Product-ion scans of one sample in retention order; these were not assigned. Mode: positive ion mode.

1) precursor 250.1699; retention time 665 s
81.034 [13]
81.069 [13]
83.048 [41]
91.054 [8]
93.073 [8]
105.072 [8]
107.047 [6]
109.065 [16]
123.079 [12]
133.062 [9]
147.080 [7]
151.076 [100]
152.075 [23]
197.176 [7]

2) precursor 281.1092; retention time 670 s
75.025 [22]
83.050 [24]
89.041 [27]
90.047 [9]
95.012 [100]
96.011 [7]
105.072 [9]
107.091 [7]
145.068 [11]
147.078 [16]
148.082 [8]
165.090 [21]
173.059 [22]
203.168 [7]

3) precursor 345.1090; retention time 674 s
81.070 [6]
83.049 [39]
97.133 [6]
105.071 [4]
109.065 [8]
133.064 [8]
135.115 [14]
145.110 [7]
147.079 [7]
151.075 [100]
152.077 [6]
173.091 [13]
249.147 [8]

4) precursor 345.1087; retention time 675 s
83.048 [47]
99.077 [5]
133.064 [13]
134.065 [11]
135.117 [21]
145.109 [6]
151.075 [100]
152.077 [11]
173.099 [7]
231.132 [6]

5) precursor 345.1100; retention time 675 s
81.036 [5]
83.048 [42]
96.992 [5]
100.087 [4]
133.063 [16]
135.116 [14]
136.125 [4]
147.080 [14]
151.074 [100]
152.075 [5]
152.115 [5]
173.091 [9]
223.185 [4]
231.138 [8]

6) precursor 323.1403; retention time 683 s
83.050 [100]
85.063 [7]
93.065 [9]
107.072 [8]
109.025 [8]
125.024 [18]
133.069 [8]
136.085 [21]
137.101 [14]
149.095 [15]
161.063 [12]
193.118 [7]
207.205 [7]
264.137 [9]

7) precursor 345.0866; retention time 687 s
83.047 [44]
107.090 [36]
133.067 [33]
151.074 [32]
173.131 [53]
271.133 [39]
284.055 [84]
287.048 [34]
299.057 [100]
299.099 [42]
301.073 [50]
315.054 [99]
329.064 [93]
330.063 [85]

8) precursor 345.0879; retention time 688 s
83.047 [19]
148.076 [32]
151.073 [37]
256.065 [28]
284.069 [100]
285.077 [23]
299.059 [43]
300.059 [23]
311.051 [44]
312.062 [39]
315.047 [95]
316.060 [27]
329.077 [42]
330.066 [35]

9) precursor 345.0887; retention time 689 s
137.163 [22]
151.076 [26]
152.007 [21]
255.063 [19]
284.073 [100]
299.058 [51]
300.055 [24]
301.066 [26]
312.056 [27]
315.053 [72]
315.144 [19]
316.058 [22]
329.064 [58]
330.070 [28]

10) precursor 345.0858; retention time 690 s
135.107 [25]
151.078 [33]
163.072 [22]
284.072 [100]
285.090 [38]
287.052 [21]
299.056 [52]
300.064 [31]
312.058 [37]
313.069 [27]
315.050 [67]
315.103 [27]
329.066 [47]
329.126 [22]

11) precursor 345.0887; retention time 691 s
194.098 [5]
231.137 [7]
233.160 [5]
284.065 [25]
285.080 [8]
299.051 [10]
301.064 [6]
311.049 [7]
312.051 [8]
313.054 [6]
315.044 [16]
329.062 [16]
330.060 [12]
345.094 [100]

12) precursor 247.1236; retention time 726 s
83.048 [54]
91.054 [16]
95.016 [13]
105.072 [18]
111.042 [27]
119.049 [10]
119.085 [14]
128.061 [13]
130.073 [11]
133.103 [29]
143.087 [9]
149.060 [10]
161.097 [43]
189.092 [100]

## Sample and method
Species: Eremophila pterocarpa
Instrument: micrOTOF-Q II
Study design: Leaf extracts of 291 species and subspecies of the plant tribe Myoporeae, mainly Eremophila, were profiled by untargeted LC-MS/MS to build a molecular network of chemical diversity. Samples are grouped by phylogenetic clade, leaf traits, pollination, distribution and traditional use. Pooled QC samples are included.
Phylogenetic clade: h10
Setting: eremean
Material: leaf extract
Study: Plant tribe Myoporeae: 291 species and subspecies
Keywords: Eremophila, Scrophulariaceae, Myoporeae, diterpenoid, serrulatane, viscidane
